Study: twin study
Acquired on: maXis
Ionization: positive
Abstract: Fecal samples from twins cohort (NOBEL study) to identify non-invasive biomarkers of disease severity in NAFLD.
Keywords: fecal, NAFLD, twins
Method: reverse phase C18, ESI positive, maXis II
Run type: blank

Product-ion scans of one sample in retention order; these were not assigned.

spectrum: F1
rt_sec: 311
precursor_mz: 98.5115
mz: [87.0040, 96.0089, 97.0093, 86.0055, 79.0035, 80.9406, 79.0190, 88.0020, 95.0120, 85.0201]
y: [100, 91, 21, 7, 5, 4, 3, 3, 3, 2]

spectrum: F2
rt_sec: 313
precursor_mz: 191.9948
mz: [107.9584, 167.9633, 169.9594, 105.9630, 149.9471, 151.9465, 149.9654, 160.0080, 149.1914, 125.9697, 168.9450, 126.9340, 146.1007, 186.9976]
y: [100, 89, 68, 62, 23, 18, 15, 12, 11, 10, 10, 9, 9, 7]

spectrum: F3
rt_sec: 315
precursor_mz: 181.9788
mz: [159.9685, 181.9796, 141.9576, 90.9456, 177.9769, 157.9347, 98.9763, 113.9576, 131.9743, 141.9226, 140.9602, 175.9834, 139.9256, 159.9283]
y: [100, 21, 20, 19, 18, 17, 16, 16, 16, 16, 15, 15, 14, 14]

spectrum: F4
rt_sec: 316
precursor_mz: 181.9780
mz: [159.9682, 181.9783, 139.9239, 177.9816, 113.9628, 157.9356, 141.9184, 141.9593, 90.9466, 134.9983, 148.9728, 159.9288, 148.9611, 164.9758]
y: [100, 43, 28, 28, 28, 26, 23, 22, 21, 20, 12, 12, 11, 11]

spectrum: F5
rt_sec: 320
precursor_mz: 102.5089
mz: [88.0229, 91.0014, 97.0283, 100.0060, 101.0046, 91.9991, 88.0931, 98.0068, 97.0074]
y: [100, 76, 59, 45, 33, 28, 8, 6, 6]

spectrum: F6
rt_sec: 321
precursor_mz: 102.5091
mz: [88.0237, 91.9992, 100.0059, 97.0291, 91.0006, 101.0089, 79.0190, 89.0249, 87.9969, 91.1248, 94.9509, 91.0335]
y: [100, 65, 65, 50, 43, 21, 20, 10, 7, 6, 6, 5]

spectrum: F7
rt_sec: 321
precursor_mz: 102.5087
mz: [91.0005, 97.0277, 100.0062, 92.0013, 101.0032, 88.0242, 99.0055, 79.0191, 98.0259, 82.9970, 99.9817, 98.9461]
y: [100, 55, 46, 31, 30, 23, 17, 11, 5, 5, 4, 4]

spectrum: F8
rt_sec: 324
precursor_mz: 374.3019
mz: [374.3056, 133.0714, 237.1668, 283.2627, 190.9223, 290.9279, 338.9348, 171.9419, 227.0003, 354.1591, 191.9892, 311.0128, 335.1669, 96.0877]
y: [100, 13, 11, 10, 9, 9, 9, 9, 8, 8, 7, 7, 7, 7]

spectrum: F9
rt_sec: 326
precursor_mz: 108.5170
mz: [96.0098, 87.0034, 86.0071, 95.0114, 98.9491, 100.9396, 90.9875, 97.9962, 87.0245, 105.0109, 89.9396, 99.9453]
y: [100, 59, 22, 17, 11, 8, 7, 7, 6, 5, 3, 3]

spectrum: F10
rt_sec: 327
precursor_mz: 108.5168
mz: [96.0087, 87.0051, 105.0119, 86.0056, 95.0116, 99.9492, 89.9554, 106.0349, 104.0170, 90.9467, 100.9385]
y: [100, 75, 17, 12, 9, 5, 5, 5, 4, 3, 3]

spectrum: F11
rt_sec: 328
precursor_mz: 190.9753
mz: [167.9613, 149.9517, 105.9630, 107.9575, 113.9665, 170.1159, 168.9627, 116.9521, 107.9283, 179.0092, 98.9421, 144.0312, 172.0963, 174.0774]
y: [100, 52, 40, 17, 16, 15, 14, 13, 12, 10, 10, 9, 9, 8]

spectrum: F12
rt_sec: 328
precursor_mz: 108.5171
mz: [87.0033, 96.0087, 95.0115, 105.0136, 86.0070, 104.0156, 97.0011, 80.9259, 95.9662, 90.9470, 74.9402, 98.9506, 81.0504, 99.9455]
y: [100, 97, 40, 9, 8, 7, 4, 4, 4, 4, 3, 3, 2, 2]

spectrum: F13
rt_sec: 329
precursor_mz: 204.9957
mz: [181.9789, 183.9765, 121.9647, 163.9687, 119.9775, 123.9644, 105.0279, 78.9518, 158.9725, 165.9614, 140.9531, 134.9471, 153.9415, 160.9547]
y: [100, 37, 30, 27, 23, 19, 12, 11, 11, 9, 9, 8, 7, 6]

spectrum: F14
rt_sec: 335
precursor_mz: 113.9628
mz: [91.0009, 90.9473, 100.0056, 113.9625, 91.9995, 108.9578, 101.0042, 109.0123, 100.9419, 103.0105, 108.0113, 83.0611, 89.9493, 99.0063]
y: [100, 82, 57, 52, 28, 26, 18, 13, 8, 5, 5, 4, 4, 3]

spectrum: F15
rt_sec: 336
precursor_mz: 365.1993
mz: [229.0019, 213.0108, 247.0111, 363.3667, 197.0126, 318.9129, 230.9967, 169.0331, 178.9986, 281.1072, 208.2009, 176.9991, 214.0042, 153.0433]
y: [100, 82, 43, 38, 33, 32, 31, 28, 27, 20, 19, 18, 18, 16]

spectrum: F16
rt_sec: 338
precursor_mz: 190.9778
mz: [167.9635, 105.9610, 149.9516, 130.9586, 150.9635, 169.9615, 168.9624, 125.9699, 151.9515, 82.0388, 175.1187, 123.9732, 189.0574, 90.8980]
y: [100, 29, 23, 18, 18, 17, 14, 14, 14, 13, 13, 13, 13, 12]

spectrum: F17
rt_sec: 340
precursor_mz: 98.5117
mz: [96.0084, 87.0039, 97.0092, 90.9456, 95.0101]
y: [100, 69, 10, 6, 4]

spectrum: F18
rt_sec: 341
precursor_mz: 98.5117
mz: [96.0091, 87.0040, 95.0112, 88.0008, 90.9476, 86.0054, 77.9989, 95.9738]
y: [100, 99, 8, 8, 7, 5, 5, 2]

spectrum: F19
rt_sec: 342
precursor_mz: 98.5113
mz: [96.0084, 87.0040, 97.0087, 86.0059, 88.0052, 95.0124]
y: [100, 49, 6, 5, 3, 2]

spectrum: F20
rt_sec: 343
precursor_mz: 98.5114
mz: [96.0089, 87.0038, 97.0089, 86.0062, 88.0041, 95.0112, 77.9863, 78.0036]
y: [100, 82, 12, 10, 6, 6, 2, 2]

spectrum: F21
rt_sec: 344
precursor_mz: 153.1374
mz: [153.1395, 111.9414, 113.9604, 134.9499, 109.9610, 131.9516, 117.9616, 118.9399, 102.9488, 108.9565, 131.9810, 149.9788, 107.9411, 116.9707]
y: [100, 15, 15, 14, 11, 10, 9, 9, 8, 8, 8, 8, 7, 6]

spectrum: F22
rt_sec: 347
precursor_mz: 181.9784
mz: [159.9693, 158.9661, 177.9794, 139.9228, 175.9417, 113.9628, 157.9747, 159.9326, 141.9207, 131.9718, 148.9772, 141.9442, 158.0110, 180.1633]
y: [100, 37, 32, 29, 27, 21, 21, 18, 17, 17, 17, 16, 14, 14]

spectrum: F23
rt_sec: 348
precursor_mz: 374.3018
mz: [374.3007, 130.9855, 99.0557, 208.9630, 246.1130, 251.1886, 331.2213, 372.3762, 133.1020, 351.8745, 194.0047, 309.1058, 196.0262, 191.9693]
y: [100, 9, 7, 7, 6, 6, 6, 6, 6, 5, 5, 5, 5, 5]

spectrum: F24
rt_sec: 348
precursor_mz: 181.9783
mz: [159.9678, 113.9617, 139.9212, 157.9362, 131.9752, 141.9216, 181.9806, 177.9805, 140.9497, 157.9788, 158.9758, 106.9463, 159.9348, 139.9696]
y: [100, 39, 33, 28, 20, 19, 19, 13, 13, 11, 11, 11, 11, 10]

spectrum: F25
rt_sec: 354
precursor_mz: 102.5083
mz: [100.0063, 91.0008, 88.0228, 97.0274, 91.9972, 79.0177, 99.0057, 81.9963, 82.9379, 91.0826, 98.9429, 80.9311]
y: [100, 99, 66, 52, 29, 26, 17, 11, 7, 7, 6, 6]

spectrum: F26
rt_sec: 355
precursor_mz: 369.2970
mz: [369.2974, 324.3235, 325.3227, 326.6818, 320.9049, 129.0450, 243.0624, 367.2048, 171.0247, 366.8857, 282.2229, 251.2329, 246.1515, 110.0992]
y: [100, 9, 4, 2, 2, 2, 2, 2, 2, 2, 2, 1, 1, 1]

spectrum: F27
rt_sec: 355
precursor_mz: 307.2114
mz: [171.0114, 223.1164, 155.0167, 307.2140, 137.0076, 152.9998, 223.9774, 239.1069, 121.0210, 172.0109, 240.1066, 156.0147, 224.1226, 174.0190]
y: [100, 59, 47, 46, 27, 19, 18, 16, 16, 15, 15, 14, 14, 13]

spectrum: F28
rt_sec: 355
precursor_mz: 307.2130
mz: [307.2124, 171.0131, 223.1197, 239.1120, 155.0201, 153.0053, 137.0090, 225.1140, 172.0142, 224.1189, 240.1170, 173.0049, 221.1022, 305.3009]
y: [100, 57, 45, 39, 33, 20, 11, 10, 8, 8, 5, 5, 4, 4]

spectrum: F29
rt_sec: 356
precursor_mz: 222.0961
mz: [171.0152, 155.0157, 131.9735, 211.0894, 202.9670, 126.9933, 169.0424, 166.9511, 153.0033, 140.0146, 132.9932, 136.0007, 123.9937, 163.1143]
y: [100, 55, 42, 41, 39, 36, 36, 33, 32, 30, 28, 28, 25, 25]

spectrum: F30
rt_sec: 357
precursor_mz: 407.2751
mz: [407.2755, 281.1706, 254.1510, 245.9600, 405.3908, 85.0993, 244.9511, 347.1205, 383.1678, 200.0682, 337.1833, 243.1527, 379.1473, 87.0417]
y: [100, 28, 12, 10, 10, 9, 8, 8, 7, 7, 7, 7, 7, 7]

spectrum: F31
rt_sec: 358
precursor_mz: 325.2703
mz: [325.2714, 307.2101, 308.2126, 309.1951, 322.1862, 291.2683, 144.1035, 311.2550, 223.1205, 260.1364, 183.0143, 271.0862, 131.9736, 309.2282]
y: [100, 18, 3, 1, 1, 1, 1, 1, 1, 1, 1, 1, 1, 1]

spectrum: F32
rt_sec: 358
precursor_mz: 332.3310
mz: [332.3308, 171.0141, 307.2136, 308.2189, 155.0189, 239.1119, 153.0052, 218.1903, 190.1559, 223.1167, 120.0766, 118.9989, 330.1458, 121.0679]
y: [100, 14, 8, 7, 7, 7, 5, 5, 4, 4, 3, 3, 3, 3]

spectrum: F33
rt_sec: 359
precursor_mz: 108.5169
mz: [96.0087, 87.0038, 95.0110, 86.0069, 105.0151, 104.0162, 98.9491, 98.0154, 85.0076, 87.1169, 97.0124, 75.9467, 80.9435, 96.1046]
y: [100, 80, 19, 19, 10, 6, 6, 4, 4, 3, 3, 3, 3, 3]

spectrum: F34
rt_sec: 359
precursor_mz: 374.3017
mz: [374.3005, 202.1563, 331.3048, 128.1068, 258.0793, 137.1310, 330.8253, 97.0988, 292.1482, 335.1627, 176.0344, 280.7934, 306.9517, 372.3521]
y: [100, 8, 7, 6, 6, 6, 6, 5, 5, 5, 5, 5, 5, 5]

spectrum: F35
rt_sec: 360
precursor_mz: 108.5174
mz: [96.0094, 87.0039, 95.0110, 98.0136, 105.0146, 78.0001, 86.0054, 104.0183, 98.9437, 81.9974, 88.0595, 95.0832, 80.9341, 84.0078]
y: [100, 98, 61, 13, 12, 9, 8, 8, 4, 4, 4, 4, 3, 3]

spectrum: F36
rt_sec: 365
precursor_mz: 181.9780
mz: [159.9686, 181.9762, 90.9493, 177.9763, 157.9736, 157.9318, 131.9722, 107.9501, 159.9304, 141.9620, 141.9168, 121.9725, 139.9226, 93.0196]
y: [100, 82, 41, 31, 28, 28, 24, 24, 24, 23, 17, 17, 17, 15]

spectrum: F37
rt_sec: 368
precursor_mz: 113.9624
mz: [91.0009, 100.0058, 90.9470, 113.9631, 101.0043, 91.9988, 108.9567, 109.0102, 108.0103, 103.9466, 102.0094, 100.9408, 89.9494, 83.0590]
y: [100, 67, 66, 32, 29, 29, 23, 20, 11, 8, 7, 6, 5, 4]

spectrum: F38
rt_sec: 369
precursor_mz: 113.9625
mz: [91.0004, 90.9466, 100.0052, 113.9627, 108.9559, 91.9992, 101.0037, 100.9413, 103.0104, 109.0087, 91.1097, 89.9495, 99.0046, 95.0840]
y: [100, 84, 63, 42, 33, 33, 26, 16, 6, 6, 6, 5, 5, 5]

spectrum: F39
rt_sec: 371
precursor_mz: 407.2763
mz: [407.2752, 405.3797, 389.3883, 369.1825, 205.1178, 378.2231, 199.1116, 324.1629, 99.0440, 263.2466, 277.0877, 363.2873, 263.2183, 307.3004]
y: [100, 9, 6, 6, 6, 6, 6, 5, 5, 5, 5, 5, 5, 5]

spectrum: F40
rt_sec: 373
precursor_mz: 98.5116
mz: [96.0091, 87.0034, 97.0090, 95.0114, 90.9482]
y: [100, 48, 12, 3, 2]

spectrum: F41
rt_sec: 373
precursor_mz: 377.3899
mz: [377.3876, 263.2484, 355.2030, 209.2030, 249.2257, 207.1834, 223.2215, 235.2144, 221.1955, 135.0907, 109.0714, 227.1163, 81.0787, 174.9890]
y: [100, 5, 4, 4, 4, 3, 3, 2, 2, 2, 2, 2, 2, 2]

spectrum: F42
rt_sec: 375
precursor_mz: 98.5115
mz: [96.0087, 87.0042, 97.0091, 88.0038]
y: [100, 49, 16, 3]

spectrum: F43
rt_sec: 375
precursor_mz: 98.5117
mz: [96.0089, 87.0041, 97.0082, 77.9993, 88.0055, 86.0060, 79.0076]
y: [100, 57, 14, 5, 4, 3, 3]

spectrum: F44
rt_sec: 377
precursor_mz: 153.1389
mz: [148.9671, 109.0749, 148.9918, 131.9743, 92.9065, 119.9497, 106.9646, 115.9413, 111.0837, 109.9561, 107.9374, 111.0208]
y: [100, 64, 64, 57, 49, 42, 40, 38, 36, 34, 30, 21]

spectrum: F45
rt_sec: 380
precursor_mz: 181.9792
mz: [159.9698, 177.9796, 131.9725, 159.9317, 139.9220, 108.9625, 181.9812, 141.9595, 140.9575, 148.9828, 113.9612, 141.9217, 165.9440, 100.8990]
y: [100, 38, 31, 28, 27, 25, 19, 19, 18, 18, 16, 16, 15, 12]

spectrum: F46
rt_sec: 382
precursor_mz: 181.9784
mz: [159.9687, 141.9581, 159.9307, 157.9284, 181.9769, 113.9632, 90.9458, 154.9559, 121.9542, 139.9219, 177.9242, 131.9769, 139.9753, 98.9816]
y: [100, 36, 32, 17, 16, 15, 14, 13, 12, 12, 11, 9, 9, 9]

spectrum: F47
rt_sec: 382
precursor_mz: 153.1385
mz: [153.1386, 131.9723, 109.9595, 148.9700, 129.9798, 148.9925, 125.1131, 107.9554, 149.9696, 92.8979]
y: [100, 12, 11, 10, 8, 7, 7, 6, 6, 3]

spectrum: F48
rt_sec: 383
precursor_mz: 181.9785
mz: [159.9678, 141.9588, 158.9743, 98.9755, 141.9210, 131.9720, 148.9763, 118.9429, 175.0325, 74.9517, 111.9771, 157.9736, 159.9449, 98.8942]
y: [100, 40, 30, 27, 24, 24, 22, 16, 16, 15, 15, 13, 13, 13]

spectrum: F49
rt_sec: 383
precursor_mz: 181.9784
mz: [159.9685, 177.9774, 141.9567, 139.9268, 177.9441, 141.9211, 113.9636, 181.9813, 159.9301, 148.9803, 157.9312, 119.9791, 158.9619, 175.9364]
y: [100, 29, 27, 27, 26, 20, 18, 17, 15, 15, 13, 12, 12, 9]

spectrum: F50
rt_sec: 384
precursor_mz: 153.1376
mz: [153.1386, 109.9577, 146.9488, 109.9897, 148.9733, 124.0848, 125.0750, 111.0825, 113.9611, 149.9697]
y: [100, 13, 10, 7, 7, 7, 7, 6, 6, 6]

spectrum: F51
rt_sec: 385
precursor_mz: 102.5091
mz: [91.0013, 100.0066, 91.9992, 88.0233, 101.0057, 97.0284, 99.0047, 79.0154, 91.1070, 89.0844]
y: [100, 84, 68, 47, 45, 27, 17, 13, 13, 5]

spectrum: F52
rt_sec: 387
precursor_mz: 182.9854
mz: [159.9697, 113.9629, 141.9583, 131.9780, 141.9178, 102.8918, 128.0468, 119.8967, 89.9467, 134.9960, 85.9444, 132.9657, 96.9358, 177.9728]
y: [100, 46, 24, 23, 20, 16, 16, 14, 14, 14, 13, 13, 13, 13]

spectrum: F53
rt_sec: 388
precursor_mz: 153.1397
mz: [153.1386, 147.9788, 121.9384, 111.9698, 125.9511, 111.0920, 137.0724, 109.9546, 124.1124, 118.9449]
y: [100, 10, 9, 9, 7, 6, 5, 5, 5, 4]

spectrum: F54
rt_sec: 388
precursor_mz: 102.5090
mz: [88.0222, 91.0010, 100.0064, 97.0294, 91.9965, 99.0028, 101.0032, 96.9654]
y: [100, 87, 43, 35, 18, 16, 16, 9]

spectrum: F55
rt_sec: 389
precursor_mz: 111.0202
mz: [87.0042, 96.0089, 106.0142, 97.0107, 105.0143, 98.0069, 99.0116, 107.0137, 88.0051, 109.0194, 77.9997, 78.9992, 88.9992, 99.9480]
y: [100, 82, 33, 24, 15, 8, 6, 6, 6, 5, 4, 3, 2, 2]

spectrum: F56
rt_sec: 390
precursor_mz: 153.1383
mz: [153.1392, 150.9613, 83.0829, 114.9655, 115.9404, 131.9593, 92.9009, 147.9864]
y: [100, 12, 10, 9, 8, 8, 8, 5]

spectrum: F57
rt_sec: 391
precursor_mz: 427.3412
mz: [427.3386, 425.2849, 236.9560, 147.0111, 301.1415, 150.9682, 303.1873, 226.2587, 201.0432, 293.8836, 386.7403, 311.2939, 237.1887, 231.0585]
y: [100, 22, 8, 7, 7, 7, 7, 6, 6, 6, 6, 5, 5, 5]

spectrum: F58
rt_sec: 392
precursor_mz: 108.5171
mz: [96.0091, 87.0038, 95.0108, 86.0066, 78.0000, 105.0103, 99.9473, 98.0128, 87.1110, 98.9386, 104.0198, 91.9970, 97.0121, 100.9478]
y: [100, 84, 28, 23, 12, 11, 6, 6, 5, 4, 4, 3, 3, 3]

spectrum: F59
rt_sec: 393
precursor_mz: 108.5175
mz: [96.0092, 87.0049, 86.0065, 105.0139, 95.0113, 98.0146, 98.9502, 90.9459, 99.9480, 99.0121, 100.0034, 77.9984]
y: [100, 61, 15, 15, 15, 11, 7, 6, 6, 3, 2, 2]

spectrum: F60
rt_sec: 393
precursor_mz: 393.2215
mz: [347.1873, 391.4112, 327.1621, 329.1871, 367.2001, 307.1503, 349.1903, 174.9931, 365.2086, 348.1931, 202.0330, 323.1351, 331.2119, 219.0205]
y: [100, 51, 18, 18, 17, 16, 13, 12, 12, 11, 10, 10, 10, 10]
